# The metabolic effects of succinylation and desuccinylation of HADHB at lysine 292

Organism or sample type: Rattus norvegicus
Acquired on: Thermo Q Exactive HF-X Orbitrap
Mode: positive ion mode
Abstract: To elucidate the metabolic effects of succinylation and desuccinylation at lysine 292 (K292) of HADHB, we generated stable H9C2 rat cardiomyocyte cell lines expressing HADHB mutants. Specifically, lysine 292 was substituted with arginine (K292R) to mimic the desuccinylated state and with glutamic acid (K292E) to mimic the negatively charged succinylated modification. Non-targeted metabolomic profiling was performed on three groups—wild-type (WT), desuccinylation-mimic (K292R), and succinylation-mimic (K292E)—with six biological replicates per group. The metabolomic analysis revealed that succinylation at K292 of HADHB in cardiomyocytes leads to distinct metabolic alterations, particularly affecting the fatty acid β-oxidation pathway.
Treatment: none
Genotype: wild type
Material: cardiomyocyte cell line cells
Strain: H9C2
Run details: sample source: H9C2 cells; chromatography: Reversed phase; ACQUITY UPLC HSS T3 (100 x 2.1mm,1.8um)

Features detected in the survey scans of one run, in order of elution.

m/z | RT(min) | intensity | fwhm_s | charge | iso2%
367.270 | 4.99 | 1.1e6 | 5 | - | -
183.102 | 4.99 | 9.4e5 | 25 | - | -
734.560 | 4.99 | 9.1e5 | 12 | - | -
361.178 | 5.00 | 5.5e6 | 6 | 1 | -
159.117 | 5.00 | 2.9e6 | 5 | - | -
252.105 | 5.00 | 2.4e6 | 4 | - | -
202.216 | 5.00 | 1.8e6 | 8 | - | -
212.020 | 5.00 | 1.2e6 | 3 | - | -
537.165 | 5.00 | 7.9e5 | 21 | - | -
181.122 | 5.02 | 4.4e6 | 8 | - | -
153.128 | 5.02 | 3.6e6 | 7 | - | -
560.244 | 5.02 | 2.3e6 | 9 | - | -
199.133 | 5.02 | 2.0e6 | 7 | - | -
621.316 | 5.02 | 1.8e6 | 12 | - | -
221.115 | 5.02 | 1.5e6 | 5 | - | -
241.178 | 5.02 | 1.5e6 | 6 | - | -
428.321 | 5.02 | 1.1e6 | 7 | - | -
163.112 | 5.02 | 1.0e6 | 18 | - | -
290.270 | 5.03 | 3.0e6 | 7 | - | -
258.170 | 5.03 | 9.0e5 | 7 | - | -
181.028 | 5.04 | 8.1e6 | 275 | - | -
659.827 | 5.04 | 1.2e6 | 10 | - | -
171.138 | 5.04 | 8.8e5 | 43 | - | -
236.149 | 5.05 | 3.3e6 | 14 | - | -
219.122 | 5.05 | 1.6e6 | 8 | - | -
588.257 | 5.05 | 1.2e6 | 3 | - | -
833.456 | 5.05 | 1.2e6 | 5 | 3 | -
84.064 | 5.07 | 7.6e6 | 168 | - | -
145.065 | 5.07 | 6.4e6 | 6 | - | -
163.075 | 5.07 | 5.2e6 | 5 | - | -
262.237 | 5.07 | 1.7e6 | 8 | - | -
359.237 | 5.07 | 1.5e6 | 5 | - | -
729.733 | 5.07 | 1.1e6 | 5 | - | -
183.988 | 5.08 | 5.2e6 | 6 | - | -
318.174 | 5.08 | 3.1e6 | 7 | - | -
229.144 | 5.08 | 1.4e6 | 5 | - | -
240.122 | 5.08 | 1.2e6 | 3 | - | -
169.990 | 5.08 | 1.1e6 | 4 | - | -
126.022 | 5.08 | 7.4e5 | 8 | - | -
245.077 | 5.08 | 7.4e5 | 19 | - | -
710.077 | 5.09 | 9.1e5 | 6 | - | -
141.127 | 5.09 | 8.3e5 | 4 | - | -
388.225 | 5.10 | 9.7e6 | 5 | 1 | -
492.236 | 5.10 | 1.3e6 | 4 | - | -
881.434 | 5.10 | 1.2e6 | 5 | - | -
526.256 | 5.12 | 9.8e6 | 4 | 1 | -
269.157 | 5.12 | 6.7e6 | 4 | - | -
347.164 | 5.12 | 4.8e6 | 6 | 1 | -
144.982 | 5.12 | 2.2e6 | 209 | - | -
636.277 | 5.12 | 2.1e6 | 4 | - | -
350.159 | 5.12 | 1.4e6 | 3 | - | -
838.463 | 5.12 | 9.9e5 | 7 | - | -
244.227 | 5.12 | 8.1e5 | 4 | - | -
352.122 | 5.13 | 9.8e5 | 7 | - | -
295.111 | 5.14 | 5.5e6 | 5 | - | -
109.101 | 5.15 | 6.5e6 | 6 | - | -
76.040 | 5.17 | 2.6e6 | 118 | - | -
300.291 | 5.17 | 2.4e6 | 10 | - | -
310.114 | 5.17 | 1.1e6 | 118 | - | -
203.143 | 5.17 | 1.0e6 | 11 | - | -
294.188 | 5.17 | 9.6e5 | 4 | - | -
89.079 | 5.17 | 8.9e5 | 26 | - | -
684.198 | 5.17 | 8.3e5 | 12 | - | -
95.069 | 5.17 | 7.9e5 | 16 | - | -
326.178 | 5.17 | 7.9e5 | 5 | - | -
115.965 | 5.17 | 7.8e5 | 9 | - | -
103.059 | 5.17 | 7.6e5 | 34 | - | -
237.149 | 5.18 | 3.9e6 | 5 | - | -
277.142 | 5.18 | 3.4e6 | 4 | - | -
255.158 | 5.18 | 2.4e6 | 7 | - | -
510.193 | 5.18 | 2.0e6 | 4 | - | -
219.138 | 5.18 | 2.0e6 | 6 | - | -
191.143 | 5.18 | 1.4e6 | 7 | - | -
239.164 | 5.18 | 1.3e6 | 87 | - | -
111.044 | 5.18 | 1.2e6 | 10 | - | -
272.185 | 5.18 | 1.2e6 | 4 | - | -
156.138 | 5.18 | 8.9e5 | 19 | - | -
714.721 | 5.18 | 7.9e5 | 5 | - | -
180.175 | 5.19 | 8.0e6 | 4 | 1 | -
163.148 | 5.19 | 3.0e6 | 4 | - | -
245.174 | 5.19 | 2.6e6 | 4 | - | -
181.159 | 5.19 | 2.6e6 | 5 | - | -
227.165 | 5.19 | 2.4e6 | 6 | - | -
138.128 | 5.19 | 1.6e6 | 4 | - | -
124.112 | 5.19 | 1.6e6 | 4 | - | -
173.133 | 5.19 | 9.2e5 | 4 | - | -
164.067 | 5.19 | 8.8e5 | 67 | - | -
128.107 | 5.19 | 8.7e5 | 5 | - | -
519.142 | 5.19 | 8.3e5 | 7 | - | -
328.176 | 5.19 | 7.6e5 | 16 | - | -
338.143 | 5.20 | 4.1e6 | 8 | - | -
188.107 | 5.20 | 3.9e6 | 4 | - | -
295.021 | 5.20 | 2.1e6 | 4 | - | -
174.092 | 5.20 | 2.0e6 | 5 | - | -
381.146 | 5.20 | 1.9e6 | 3 | - | -
612.181 | 5.20 | 1.1e6 | 34 | - | -
276.179 | 5.20 | 7.7e5 | 5 | - | -
251.047 | 5.20 | 7.5e5 | 43 | - | -
197.118 | 5.20 | 7.4e5 | 8 | - | -
610.186 | 5.22 | 1.9e6 | 88 | - | -
